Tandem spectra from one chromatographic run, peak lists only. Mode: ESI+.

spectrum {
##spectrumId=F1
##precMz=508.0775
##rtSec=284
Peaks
155.015 <100>;
505.337 <86>;
265.096 <73>;
144.099 <65>;
226.090 <53>;
255.170 <51>;
145.103 <50>;
224.950 <43>;
105.090 <39>;
112.075 <36>;
506.342 <36>;
154.102 <35>;
182.999 <35>;
102.870 <33>;
121.046 <33>;
321.959 <33>;
444.184 <33>;
177.866 <30>;
214.918 <30>;
395.817 <29>;
113.081 <29>;
333.194 <29>
}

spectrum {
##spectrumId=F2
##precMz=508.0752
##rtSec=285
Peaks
255.171 <100>;
144.103 <70>;
155.015 <58>;
226.089 <54>;
505.326 <36>;
265.091 <33>;
112.077 <31>;
195.040 <27>;
157.017 <26>;
119.089 <25>;
227.902 <25>;
107.970 <23>;
188.921 <23>;
256.960 <22>;
141.110 <20>;
228.089 <20>;
163.048 <20>;
506.343 <19>;
288.183 <18>;
279.186 <18>;
256.182 <17>;
138.089 <17>
}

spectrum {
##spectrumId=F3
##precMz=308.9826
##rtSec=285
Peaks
267.078 <100>;
252.053 <99>;
183.054 <98>;
168.067 <48>;
184.057 <21>;
169.069 <15>;
268.071 <14>;
253.058 <13>;
155.059 <6>;
239.081 <6>;
152.136 <5>;
158.899 <5>;
108.073 <5>;
149.030 <5>;
249.055 <5>;
133.028 <5>;
95.097 <4>;
109.019 <4>;
182.972 <4>;
117.061 <4>;
148.823 <4>;
127.826 <4>
}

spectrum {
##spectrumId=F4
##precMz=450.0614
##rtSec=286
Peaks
160.087 <100>;
271.155 <12>;
161.091 <11>;
228.148 <6>;
119.061 <5>;
132.045 <4>;
107.049 <3>;
133.047 <3>;
272.152 <3>;
245.133 <2>;
158.072 <2>;
217.129 <2>;
172.089 <2>;
186.104 <2>;
385.109 <2>;
133.063 <2>;
130.097 <1>;
137.962 <1>;
100.995 <1>;
187.103 <1>;
159.080 <1>;
299.148 <1>
}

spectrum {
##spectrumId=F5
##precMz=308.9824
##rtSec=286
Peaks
252.053 <100>;
267.076 <68>;
183.055 <67>;
168.069 <42>;
253.056 <14>;
184.059 <8>;
268.078 <7>;
155.061 <5>;
169.069 <5>;
225.060 <4>;
252.090 <4>;
224.055 <3>;
254.087 <3>;
167.059 <3>;
128.957 <3>;
115.154 <3>;
136.891 <3>;
140.048 <3>;
211.081 <3>;
154.053 <2>;
142.010 <2>;
166.169 <2>
}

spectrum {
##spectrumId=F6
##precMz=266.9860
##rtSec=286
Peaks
183.055 <100>;
252.056 <64>;
167.060 <29>;
140.052 <29>;
168.067 <27>;
235.082 <24>;
169.075 <21>;
149.059 <21>;
147.868 <20>;
158.050 <19>;
100.071 <19>;
184.067 <18>;
203.971 <18>;
114.044 <17>;
117.061 <17>;
253.060 <16>;
152.006 <15>;
156.894 <14>;
138.955 <13>;
167.201 <13>;
247.957 <13>;
193.994 <13>
}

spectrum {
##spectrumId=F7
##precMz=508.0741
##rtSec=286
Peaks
144.105 <100>;
255.171 <96>;
155.016 <78>;
226.089 <52>;
112.078 <46>;
328.892 <32>;
133.051 <29>;
505.235 <27>;
350.879 <27>;
356.106 <26>;
239.149 <24>;
176.901 <23>;
265.104 <23>;
338.157 <22>;
281.154 <22>;
309.872 <22>;
215.131 <21>;
227.074 <21>;
243.058 <21>;
372.067 <20>;
108.953 <20>;
256.154 <20>
}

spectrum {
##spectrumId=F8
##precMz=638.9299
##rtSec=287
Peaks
331.067 <100>;
332.070 <43>;
289.058 <30>;
290.059 <25>;
96.984 <22>;
216.942 <20>;
428.293 <19>;
375.148 <18>;
333.083 <16>;
301.075 <16>;
220.905 <16>;
295.151 <16>;
335.016 <15>;
263.135 <15>;
349.084 <14>;
296.119 <14>;
325.867 <14>;
352.947 <13>;
246.962 <12>;
366.883 <11>;
492.800 <11>;
448.769 <10>
}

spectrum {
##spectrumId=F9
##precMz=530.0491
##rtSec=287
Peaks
250.184 <100>;
333.147 <62>;
149.959 <54>;
528.269 <54>;
445.133 <52>;
301.137 <51>;
432.166 <49>;
431.012 <48>;
157.113 <43>;
527.444 <42>;
267.089 <41>;
282.933 <41>;
455.417 <41>;
527.261 <41>;
150.076 <40>;
429.320 <37>;
336.099 <36>;
432.969 <36>;
203.908 <35>;
277.151 <35>;
526.566 <32>;
182.854 <29>
}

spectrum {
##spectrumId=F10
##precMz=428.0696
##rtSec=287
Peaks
328.160 <100>;
310.152 <34>;
111.111 <33>;
270.868 <26>;
175.109 <25>;
154.970 <24>;
243.099 <24>;
177.015 <24>;
249.118 <22>;
329.157 <22>;
184.072 <21>;
371.890 <21>;
209.085 <18>;
358.043 <17>;
379.090 <17>;
285.147 <16>;
151.822 <14>;
258.824 <14>;
330.160 <12>;
408.815 <12>;
305.275 <10>;
346.894 <10>
}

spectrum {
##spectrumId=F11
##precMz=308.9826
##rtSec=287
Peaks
183.055 <100>;
252.053 <89>;
168.069 <49>;
267.076 <45>;
253.056 <15>;
184.060 <14>;
268.079 <9>;
169.071 <6>;
155.061 <4>;
193.078 <2>;
140.052 <2>;
211.087 <2>;
269.085 <2>;
252.225 <1>;
224.059 <1>;
167.056 <1>;
141.056 <1>;
254.063 <1>;
128.052 <1>;
266.942 <1>;
194.080 <1>;
120.956 <1>
}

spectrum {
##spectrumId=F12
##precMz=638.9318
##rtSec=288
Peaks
331.067 <100>;
289.062 <50>;
332.068 <27>;
330.884 <24>;
290.060 <21>;
107.970 <19>;
636.004 <18>;
216.921 <18>;
331.779 <16>;
291.052 <15>;
431.227 <15>;
333.085 <15>;
569.312 <15>;
237.033 <15>;
477.114 <14>;
160.103 <14>;
374.206 <14>;
274.016 <14>;
395.160 <14>;
468.037 <14>;
302.295 <13>;
637.375 <13>
}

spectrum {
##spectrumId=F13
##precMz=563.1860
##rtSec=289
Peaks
250.178 <100>;
545.067 <78>;
460.924 <60>;
453.973 <59>;
502.607 <58>;
252.020 <57>;
331.200 <56>;
426.964 <56>;
472.949 <54>;
563.183 <54>;
480.248 <53>;
176.084 <52>;
395.338 <52>;
518.209 <52>;
527.777 <52>;
252.184 <51>;
482.060 <51>;
561.121 <51>;
561.376 <48>;
335.154 <47>;
456.883 <47>;
226.861 <46>
}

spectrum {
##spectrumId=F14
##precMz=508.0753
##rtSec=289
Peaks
255.171 <100>;
155.017 <98>;
144.101 <94>;
226.092 <82>;
112.076 <59>;
506.336 <21>;
253.141 <19>;
228.086 <19>;
157.038 <16>;
136.080 <16>;
239.078 <16>;
256.171 <15>;
368.871 <15>;
170.081 <15>;
186.946 <15>;
255.091 <15>;
101.001 <15>;
172.075 <14>;
203.059 <14>;
337.157 <14>;
175.066 <14>;
192.067 <13>
}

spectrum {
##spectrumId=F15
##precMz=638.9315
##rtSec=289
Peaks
289.055 <100>;
331.069 <63>;
264.130 <47>;
148.074 <39>;
288.936 <38>;
574.337 <38>;
395.330 <36>;
249.835 <34>;
332.083 <33>;
281.161 <32>;
331.104 <32>;
221.145 <30>;
323.274 <30>;
278.886 <28>;
330.029 <28>;
523.151 <28>;
532.212 <28>;
112.064 <27>;
226.085 <27>;
376.931 <27>;
374.192 <27>;
250.174 <26>
}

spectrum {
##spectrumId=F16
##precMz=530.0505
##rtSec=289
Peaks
277.149 <100>;
342.259 <72>;
482.385 <68>;
123.117 <63>;
131.132 <60>;
270.112 <53>;
305.182 <52>;
443.505 <52>;
112.078 <50>;
121.061 <49>;
158.057 <47>;
248.077 <47>;
493.489 <46>;
308.213 <45>;
317.095 <45>;
324.316 <43>;
455.892 <42>;
243.213 <41>;
304.198 <41>;
212.164 <38>;
336.851 <38>;
168.139 <37>
}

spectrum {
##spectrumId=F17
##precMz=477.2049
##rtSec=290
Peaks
250.177 <100>;
251.174 <21>;
232.152 <12>;
150.865 <12>;
176.045 <12>;
475.272 <11>;
107.968 <11>;
134.951 <11>;
165.049 <11>;
284.092 <11>;
324.263 <11>;
377.218 <9>;
241.089 <9>;
251.227 <9>;
460.856 <9>;
251.830 <8>;
295.185 <8>;
253.067 <5>;
407.195 <4>;
250.827 <4>;
473.689 <1>
}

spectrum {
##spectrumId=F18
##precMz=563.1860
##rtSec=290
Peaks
538.313 <100>;
358.431 <92>;
349.013 <82>;
223.100 <80>;
317.095 <80>;
331.216 <80>;
267.040 <79>;
336.274 <77>;
508.869 <77>;
329.982 <75>;
155.963 <72>;
335.854 <72>;
230.116 <70>;
487.327 <70>;
506.355 <70>;
389.268 <69>;
337.088 <67>;
431.843 <67>;
329.661 <66>;
526.945 <64>;
395.022 <62>;
489.179 <62>
}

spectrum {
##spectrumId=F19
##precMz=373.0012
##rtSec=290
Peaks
312.100 <100>;
315.084 <56>;
340.095 <55>;
327.085 <48>;
357.091 <43>;
358.104 <33>;
256.073 <28>;
313.075 <26>;
325.068 <25>;
270.088 <23>;
309.074 <20>;
312.064 <20>;
255.100 <19>;
268.065 <18>;
297.074 <18>;
328.092 <18>;
226.163 <17>;
239.073 <17>;
295.056 <17>;
329.062 <17>;
359.111 <17>;
343.076 <16>
}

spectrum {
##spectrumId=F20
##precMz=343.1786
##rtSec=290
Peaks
240.232 <100>;
183.177 <21>;
199.105 <15>;
207.060 <14>;
240.169 <14>;
241.232 <14>;
184.177 <12>;
260.090 <12>;
194.054 <11>;
226.139 <10>;
104.066 <10>;
192.908 <10>;
138.967 <10>;
224.782 <10>;
219.060 <10>;
328.105 <10>;
332.036 <10>;
250.915 <9>;
123.121 <9>;
146.013 <9>;
177.134 <7>;
296.143 <7>
}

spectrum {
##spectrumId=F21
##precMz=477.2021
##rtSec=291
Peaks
250.179 <100>;
251.184 <65>;
242.086 <58>;
145.072 <47>;
342.990 <40>;
364.056 <39>;
265.199 <36>;
283.096 <36>;
299.936 <35>;
305.838 <34>;
105.037 <33>;
448.031 <32>;
185.029 <31>;
241.086 <31>;
393.196 <31>;
109.858 <30>;
117.134 <30>;
343.912 <29>;
284.092 <27>;
394.097 <27>;
250.943 <26>;
370.034 <26>
}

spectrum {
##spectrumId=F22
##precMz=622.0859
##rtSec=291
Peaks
395.111 <100>;
250.179 <64>;
396.117 <57>;
381.086 <41>;
294.327 <33>;
579.357 <31>;
264.949 <28>;
240.243 <27>;
404.244 <27>;
206.897 <26>;
380.080 <26>;
299.175 <26>;
397.114 <26>;
381.053 <25>;
162.010 <24>;
378.095 <23>;
298.934 <23>;
415.782 <23>;
396.812 <22>;
580.353 <22>;
560.183 <21>;
564.369 <21>
}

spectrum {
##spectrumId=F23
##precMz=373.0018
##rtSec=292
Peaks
312.098 <100>;
357.097 <56>;
343.079 <42>;
241.085 <40>;
269.080 <34>;
297.076 <29>;
253.085 <24>;
327.085 <23>;
340.090 <23>;
329.102 <23>;
313.095 <21>;
344.089 <21>;
254.053 <20>;
313.072 <20>;
285.079 <20>;
358.100 <19>;
272.068 <19>;
281.080 <18>;
253.057 <17>;
339.083 <17>;
315.083 <17>;
300.061 <16>
}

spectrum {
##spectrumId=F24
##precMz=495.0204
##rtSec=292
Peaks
296.064 <100>;
380.075 <90>;
242.944 <88>;
218.136 <87>;
112.070 <85>;
252.057 <83>;
342.132 <83>;
266.159 <81>;
246.974 <75>;
426.014 <71>;
354.778 <67>;
380.820 <67>;
478.057 <67>;
268.179 <63>;
433.171 <62>;
437.012 <60>;
455.017 <60>;
207.009 <58>;
411.738 <58>;
250.288 <56>;
384.808 <56>;
419.218 <54>
}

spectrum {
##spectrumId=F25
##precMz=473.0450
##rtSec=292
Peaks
241.086 <100>;
283.096 <52>;
242.089 <26>;
284.099 <21>;
255.098 <14>;
213.094 <13>;
170.068 <11>;
243.094 <11>;
210.113 <9>;
256.110 <9>;
187.101 <8>;
430.301 <8>;
379.191 <8>;
183.075 <8>;
281.732 <7>;
185.094 <7>;
132.077 <7>;
192.121 <7>;
329.094 <7>;
376.201 <7>;
108.009 <7>;
223.096 <7>
}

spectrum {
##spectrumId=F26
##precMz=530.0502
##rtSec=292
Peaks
112.076 <100>;
240.106 <93>;
241.109 <56>;
317.042 <46>;
156.018 <43>;
172.041 <43>;
172.221 <42>;
259.753 <41>;
264.143 <41>;
263.134 <40>;
418.880 <39>;
502.652 <39>;
140.022 <38>;
514.686 <36>;
184.035 <35>;
309.994 <35>;
394.876 <34>;
155.016 <34>;
300.875 <34>;
322.967 <33>;
396.099 <32>;
485.256 <31>
}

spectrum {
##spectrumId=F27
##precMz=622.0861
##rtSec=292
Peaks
395.110 <100>;
250.176 <60>;
380.074 <34>;
395.152 <33>;
505.203 <27>;
396.122 <26>;
613.341 <26>;
316.876 <25>;
557.267 <23>;
309.910 <21>;
333.186 <20>;
246.140 <20>;
332.860 <19>;
412.954 <19>;
415.409 <19>;
127.841 <18>;
226.942 <18>;
361.898 <18>;
196.243 <17>;
463.051 <17>;
321.959 <16>;
479.129 <16>
}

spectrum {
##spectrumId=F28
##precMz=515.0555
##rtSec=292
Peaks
217.095 <100>;
244.105 <70>;
163.123 <62>;
147.055 <55>;
119.061 <44>;
161.105 <32>;
337.175 <32>;
308.170 <32>;
135.058 <26>;
179.047 <26>;
191.116 <25>;
147.104 <22>;
336.172 <21>;
148.061 <20>;
263.797 <20>;
107.962 <19>;
140.065 <18>;
189.129 <18>;
146.054 <17>;
297.165 <17>;
463.034 <17>;
146.096 <17>
}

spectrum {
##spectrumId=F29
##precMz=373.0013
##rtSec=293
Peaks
312.101 <100>;
241.083 <70>;
358.101 <69>;
269.083 <64>;
357.101 <57>;
312.069 <54>;
297.076 <43>;
325.070 <40>;
343.081 <38>;
327.085 <37>;
239.070 <36>;
300.076 <34>;
315.083 <32>;
311.064 <30>;
340.095 <27>;
313.107 <27>;
267.067 <25>;
344.086 <24>;
178.166 <22>;
127.992 <22>;
313.069 <22>;
172.017 <22>
}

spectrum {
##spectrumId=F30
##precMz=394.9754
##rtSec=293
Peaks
144.100 <100>;
365.072 <83>;
155.052 <52>;
112.076 <49>;
193.061 <49>;
297.930 <49>;
305.226 <48>;
393.228 <47>;
226.090 <45>;
354.894 <44>;
177.060 <42>;
155.022 <41>;
265.082 <40>;
247.103 <39>;
246.115 <38>;
144.031 <37>;
154.973 <33>;
366.064 <30>;
385.746 <12>;
142.077 <11>
}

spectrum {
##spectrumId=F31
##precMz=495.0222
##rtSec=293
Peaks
295.106 <100>;
318.931 <97>;
349.069 <90>;
105.037 <88>;
212.094 <83>;
128.955 <78>;
219.102 <78>;
243.083 <78>;
433.052 <75>;
486.155 <73>;
283.888 <71>;
323.031 <69>;
359.245 <69>;
201.093 <66>;
274.922 <64>;
409.705 <64>;
443.782 <64>;
484.393 <64>;
493.421 <64>;
294.044 <63>;
436.845 <63>;
296.064 <61>
}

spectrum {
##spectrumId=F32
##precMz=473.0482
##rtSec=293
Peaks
241.085 <100>;
283.096 <53>;
284.097 <23>;
255.104 <14>;
191.121 <13>;
223.772 <12>;
175.098 <11>;
262.990 <11>;
142.979 <11>;
242.091 <10>;
214.099 <10>;
285.029 <10>;
243.083 <9>;
337.209 <9>;
137.122 <9>;
217.006 <9>;
267.206 <9>;
285.113 <9>;
381.050 <9>;
194.071 <8>;
120.095 <8>;
278.176 <8>
}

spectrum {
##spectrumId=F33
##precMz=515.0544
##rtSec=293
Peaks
217.094 <100>;
147.055 <84>;
163.123 <54>;
189.103 <44>;
337.174 <35>;
244.108 <31>;
336.162 <28>;
133.039 <17>;
319.147 <17>;
138.937 <15>;
148.060 <15>;
175.044 <14>;
245.116 <14>;
173.107 <14>;
308.176 <14>;
246.113 <13>;
172.106 <13>;
146.061 <13>;
179.044 <13>;
135.062 <12>;
175.085 <12>;
251.121 <12>
}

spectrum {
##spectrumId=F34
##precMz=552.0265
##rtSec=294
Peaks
419.160 <100>;
418.174 <78>;
509.333 <61>;
377.341 <50>;
262.080 <48>;
285.128 <47>;
273.087 <45>;
365.071 <44>;
174.049 <42>;
495.135 <41>;
531.997 <41>;
337.074 <40>;
408.110 <40>;
448.094 <40>;
440.246 <39>;
208.938 <38>;
247.124 <38>;
258.116 <38>;
401.109 <38>;
465.340 <38>;
282.033 <37>;
309.287 <36>
}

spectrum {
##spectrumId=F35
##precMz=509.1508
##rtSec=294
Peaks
465.331 <100>;
466.346 <71>;
193.105 <39>;
154.888 <37>;
246.990 <37>;
429.261 <37>;
112.076 <34>;
161.011 <34>;
298.081 <34>;
352.977 <33>;
273.107 <31>;
98.122 <30>;
290.135 <30>;
217.081 <29>;
358.129 <29>;
176.058 <29>;
245.117 <29>;
316.150 <29>;
165.067 <28>;
242.773 <28>;
139.846 <27>;
337.933 <27>
}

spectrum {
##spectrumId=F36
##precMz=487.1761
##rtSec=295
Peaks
425.338 <100>;
145.101 <88>;
159.118 <86>;
147.118 <68>;
426.340 <64>;
191.175 <64>;
163.150 <63>;
407.325 <58>;
441.337 <58>;
161.130 <57>;
184.130 <55>;
135.114 <51>;
149.095 <50>;
136.122 <47>;
197.134 <47>;
149.130 <46>;
107.086 <45>;
283.190 <45>;
271.206 <44>;
175.149 <44>;
199.113 <44>;
157.104 <43>
}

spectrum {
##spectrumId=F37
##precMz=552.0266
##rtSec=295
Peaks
509.326 <100>;
419.167 <88>;
465.337 <74>;
418.169 <66>;
420.165 <58>;
421.164 <37>;
510.327 <32>;
285.119 <29>;
114.104 <25>;
509.381 <24>;
313.135 <23>;
332.086 <23>;
357.937 <23>;
401.476 <23>;
491.108 <22>;
194.973 <21>;
374.138 <21>;
549.303 <21>;
143.091 <20>;
542.815 <20>;
174.067 <20>;
197.944 <20>
}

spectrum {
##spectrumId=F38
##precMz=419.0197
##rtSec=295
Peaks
155.017 <100>;
106.067 <34>;
135.049 <26>;
143.885 <25>;
107.060 <22>;
327.918 <20>;
137.045 <20>;
149.020 <20>;
240.097 <20>;
268.089 <20>;
201.141 <19>;
257.988 <17>;
313.209 <17>;
347.090 <16>;
184.042 <15>;
351.990 <14>;
164.097 <14>;
367.134 <12>;
416.224 <12>;
291.255 <6>;
223.034 <5>
}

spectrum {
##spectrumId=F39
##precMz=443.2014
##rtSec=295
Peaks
170.082 <100>;
142.086 <71>;
128.072 <65>;
388.140 <27>;
308.087 <26>;
389.139 <24>;
316.136 <21>;
347.312 <19>;
425.338 <19>;
229.163 <18>;
231.070 <18>;
426.326 <18>;
109.100 <18>;
163.020 <17>;
188.079 <17>;
192.080 <17>;
274.197 <16>;
286.011 <16>;
107.085 <16>;
144.093 <16>;
179.149 <16>;
259.058 <16>
}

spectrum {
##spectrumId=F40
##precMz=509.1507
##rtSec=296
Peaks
465.331 <100>;
466.336 <35>;
419.079 <13>;
491.316 <13>;
389.896 <12>;
372.945 <12>;
172.079 <12>;
236.944 <12>;
218.095 <11>;
219.122 <11>;
264.033 <11>;
351.258 <11>;
385.202 <11>;
422.116 <11>;
475.523 <10>;
229.989 <10>;
465.091 <10>;
337.194 <10>;
418.843 <10>;
466.268 <10>;
203.011 <10>;
371.928 <9>
}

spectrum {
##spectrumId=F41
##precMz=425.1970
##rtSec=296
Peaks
367.124 <100>;
149.069 <23>;
173.135 <19>;
355.121 <18>;
109.074 <17>;
121.074 <16>;
197.135 <15>;
203.076 <15>;
161.132 <15>;
369.141 <14>;
368.128 <13>;
157.098 <13>;
108.068 <12>;
120.041 <12>;
183.120 <12>;
213.153 <11>;
187.087 <11>;
182.111 <11>;
209.116 <11>;
181.116 <10>;
253.212 <10>;
160.121 <10>
}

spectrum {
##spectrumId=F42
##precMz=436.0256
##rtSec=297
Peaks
128.070 <100>;
142.085 <85>;
279.105 <60>;
170.080 <50>;
390.163 <42>;
358.129 <33>;
317.198 <31>;
105.965 <30>;
171.086 <30>;
281.077 <28>;
111.077 <28>;
162.073 <28>;
171.050 <27>;
311.896 <27>;
178.076 <26>;
252.114 <26>;
207.080 <25>;
362.170 <25>;
434.306 <25>;
204.104 <25>;
126.092 <24>;
208.081 <23>
}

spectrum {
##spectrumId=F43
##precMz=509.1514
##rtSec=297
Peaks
465.330 <100>;
466.336 <50>;
447.325 <33>;
265.089 <31>;
312.797 <25>;
171.183 <23>;
463.474 <22>;
211.966 <21>;
481.269 <20>;
445.989 <20>;
146.933 <19>;
183.996 <19>;
466.177 <19>;
175.069 <18>;
206.119 <18>;
336.730 <17>;
142.069 <17>;
246.927 <17>;
410.781 <17>;
460.544 <17>;
212.982 <16>;
335.278 <16>
}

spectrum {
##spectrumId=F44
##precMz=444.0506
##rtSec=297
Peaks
170.081 <100>;
128.071 <87>;
142.085 <73>;
259.063 <33>;
274.115 <28>;
231.067 <28>;
219.064 <25>;
199.147 <23>;
388.141 <23>;
133.103 <22>;
124.073 <20>;
227.179 <19>;
175.147 <19>;
215.176 <19>;
171.121 <18>;
217.157 <16>;
99.046 <14>;
210.081 <14>;
395.346 <14>;
157.063 <13>;
202.166 <13>;
148.957 <13>
}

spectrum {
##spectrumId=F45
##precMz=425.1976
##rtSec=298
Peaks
367.127 <100>;
121.074 <80>;
107.059 <60>;
207.069 <57>;
174.143 <56>;
120.047 <55>;
223.142 <55>;
128.064 <54>;
132.088 <54>;
213.168 <54>;
259.054 <54>;
116.888 <53>;
170.065 <53>;
170.104 <53>;
143.084 <52>;
174.104 <51>;
219.059 <51>;
154.072 <48>;
189.162 <47>;
109.031 <45>;
119.033 <45>;
193.107 <45>
}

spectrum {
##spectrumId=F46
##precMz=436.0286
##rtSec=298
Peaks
128.072 <100>;
142.087 <97>;
130.083 <47>;
170.080 <40>;
358.149 <40>;
190.066 <39>;
112.076 <38>;
168.036 <33>;
101.053 <30>;
203.087 <30>;
127.890 <29>;
156.859 <28>;
358.126 <28>;
189.063 <27>;
390.167 <27>;
145.069 <27>;
256.768 <27>;
287.004 <27>;
108.082 <26>;
236.090 <26>;
109.100 <26>;
223.064 <26>
}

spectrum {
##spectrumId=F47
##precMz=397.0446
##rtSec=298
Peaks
155.018 <100>;
190.791 <46>;
180.073 <43>;
363.107 <41>;
181.084 <40>;
318.124 <39>;
154.999 <36>;
387.279 <36>;
221.050 <35>;
154.045 <34>;
353.066 <34>;
326.208 <33>;
355.059 <33>;
216.927 <31>;
293.051 <31>;
211.905 <30>;
144.100 <28>;
282.046 <28>;
331.155 <28>;
354.069 <28>;
146.032 <28>;
195.068 <28>
}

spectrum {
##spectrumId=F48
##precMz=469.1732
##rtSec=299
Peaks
166.038 <100>;
139.016 <60>;
269.040 <58>;
365.043 <53>;
287.038 <51>;
105.074 <49>;
142.081 <49>;
275.179 <49>;
304.117 <49>;
187.144 <48>;
229.090 <48>;
231.068 <47>;
301.019 <46>;
304.051 <45>;
203.150 <44>;
262.006 <44>;
376.046 <44>;
434.091 <44>;
185.024 <43>;
203.070 <43>;
252.010 <43>;
316.036 <43>
}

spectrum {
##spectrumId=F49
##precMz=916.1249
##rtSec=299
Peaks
384.095 <100>;
430.103 <92>;
425.344 <74>;
385.102 <62>;
432.096 <56>;
431.115 <52>;
433.082 <52>;
474.068 <49>;
166.042 <44>;
544.243 <44>;
426.342 <42>;
407.332 <42>;
452.075 <37>;
187.151 <36>;
433.095 <36>;
164.860 <35>;
217.176 <33>;
386.091 <33>;
772.019 <32>;
475.074 <31>;
132.963 <31>;
239.185 <31>
}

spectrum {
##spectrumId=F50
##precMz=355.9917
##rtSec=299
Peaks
177.053 <100>;
117.035 <44>;
145.027 <39>;
149.062 <35>;
121.027 <27>;
178.058 <22>;
124.126 <16>;
194.079 <14>;
265.036 <13>;
118.037 <12>;
103.049 <12>;
106.043 <12>;
151.065 <11>;
299.002 <10>;
122.006 <10>;
126.909 <9>;
315.060 <9>;
304.041 <8>;
133.899 <8>;
236.879 <8>;
146.032 <7>;
167.054 <7>
}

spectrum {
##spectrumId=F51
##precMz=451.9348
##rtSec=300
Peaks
271.059 <100>;
175.071 <96>;
131.072 <68>;
166.040 <64>;
203.073 <55>;
386.104 <54>;
168.038 <52>;
152.028 <48>;
154.045 <42>;
288.240 <42>;
331.037 <42>;
191.065 <41>;
430.105 <40>;
120.079 <38>;
301.050 <36>;
426.815 <36>;
286.021 <35>;
286.047 <35>;
302.028 <35>;
181.044 <34>;
233.853 <34>;
384.107 <34>
}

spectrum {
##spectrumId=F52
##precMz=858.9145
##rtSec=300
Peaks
430.104 <100>;
384.098 <58>;
166.041 <54>;
203.070 <35>;
432.102 <27>;
431.109 <25>;
385.101 <16>;
386.095 <14>;
168.039 <13>;
154.041 <11>;
191.070 <9>;
231.063 <8>;
433.095 <7>;
167.044 <7>;
175.073 <5>;
156.039 <4>;
200.045 <4>;
212.045 <4>;
130.067 <3>;
192.072 <2>;
204.073 <2>;
139.030 <2>
}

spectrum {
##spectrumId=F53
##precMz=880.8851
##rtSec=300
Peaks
452.085 <100>;
454.083 <37>;
453.088 <23>;
455.084 <8>;
271.053 <7>;
384.096 <5>;
166.042 <4>;
432.106 <4>;
430.102 <3>;
203.069 <3>;
399.099 <3>;
504.072 <3>;
168.038 <2>;
470.087 <2>;
362.227 <2>;
252.063 <2>;
452.181 <2>;
283.053 <2>;
433.117 <2>;
385.099 <2>;
273.870 <2>;
456.100 <2>
}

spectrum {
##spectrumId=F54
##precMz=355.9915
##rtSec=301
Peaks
177.053 <100>;
145.029 <77>;
121.030 <26>;
147.119 <16>;
234.152 <15>;
283.046 <15>;
120.086 <14>;
117.033 <13>;
161.127 <13>;
121.015 <12>;
101.039 <12>;
146.033 <11>;
152.070 <11>;
181.114 <10>;
246.964 <10>;
147.032 <10>;
149.060 <10>;
122.033 <8>;
219.051 <8>;
178.057 <7>;
190.052 <7>;
168.036 <7>
}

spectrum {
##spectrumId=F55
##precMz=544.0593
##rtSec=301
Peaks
475.076 <100>;
277.154 <80>;
274.793 <63>;
530.294 <61>;
321.933 <60>;
141.013 <56>;
264.988 <55>;
341.024 <54>;
474.058 <54>;
114.089 <53>;
263.090 <53>;
385.096 <53>;
237.106 <52>;
542.323 <52>;
262.096 <51>;
190.055 <49>;
423.450 <48>;
457.776 <48>;
105.033 <47>;
233.993 <47>;
307.103 <46>;
168.046 <45>
}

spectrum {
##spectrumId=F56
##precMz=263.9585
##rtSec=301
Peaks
151.027 <100>;
142.029 <94>;
191.069 <87>;
162.067 <80>;
133.022 <57>;
125.018 <52>;
109.989 <50>;
124.013 <49>;
204.021 <46>;
150.027 <45>;
128.030 <44>;
222.149 <44>;
95.053 <43>;
133.060 <42>;
107.060 <41>;
115.011 <41>;
192.074 <41>;
146.073 <38>;
205.083 <37>;
193.052 <35>;
190.057 <35>;
134.076 <33>
}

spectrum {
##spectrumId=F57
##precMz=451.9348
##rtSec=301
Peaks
271.056 <100>;
386.092 <72>;
166.037 <60>;
203.067 <57>;
154.041 <47>;
286.039 <47>;
265.046 <42>;
165.989 <38>;
301.020 <38>;
152.031 <37>;
120.045 <37>;
187.060 <35>;
193.080 <33>;
230.022 <33>;
295.978 <32>;
331.038 <32>;
191.168 <32>;
201.067 <32>;
261.007 <31>;
302.007 <31>;
235.033 <30>;
258.042 <30>
}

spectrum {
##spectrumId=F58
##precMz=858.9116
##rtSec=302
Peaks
430.105 <100>;
384.099 <60>;
166.041 <53>;
203.070 <33>;
432.104 <27>;
431.106 <24>;
386.096 <20>;
154.041 <18>;
168.039 <15>;
385.100 <15>;
191.070 <14>;
139.027 <6>;
131.071 <6>;
212.049 <6>;
231.062 <6>;
433.110 <5>;
167.046 <5>;
204.072 <5>;
175.074 <5>;
151.020 <4>;
156.040 <4>;
545.251 <3>
}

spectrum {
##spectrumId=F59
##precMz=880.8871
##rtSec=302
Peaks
452.087 <100>;
453.089 <29>;
454.082 <26>;
455.081 <11>;
430.105 <8>;
271.053 <5>;
384.113 <5>;
432.104 <4>;
167.046 <4>;
504.076 <3>;
384.093 <3>;
386.097 <3>;
141.977 <3>;
431.108 <3>;
203.066 <3>;
505.080 <3>;
472.053 <3>;
180.104 <2>;
431.152 <2>;
282.996 <2>;
302.696 <2>;
456.134 <2>
}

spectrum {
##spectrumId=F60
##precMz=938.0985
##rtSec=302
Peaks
182.082 <100>;
280.155 <100>;
543.217 <37>;
544.230 <28>;
281.157 <27>;
263.131 <24>;
116.106 <23>;
183.082 <22>;
234.144 <20>;
136.075 <17>;
545.253 <17>;
452.081 <15>;
250.137 <14>;
118.063 <14>;
160.128 <10>;
509.316 <10>;
138.035 <10>;
310.154 <9>;
157.078 <9>;
137.088 <9>;
161.097 <9>;
243.142 <9>
}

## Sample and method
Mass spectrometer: maXis
This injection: method: Bruker maXis qTOF, positive ESI, C18 reversed phase LC-MS/MS; run type: standard; material: natural product library compound MLS000563041
Study: NIH Natural Products Library
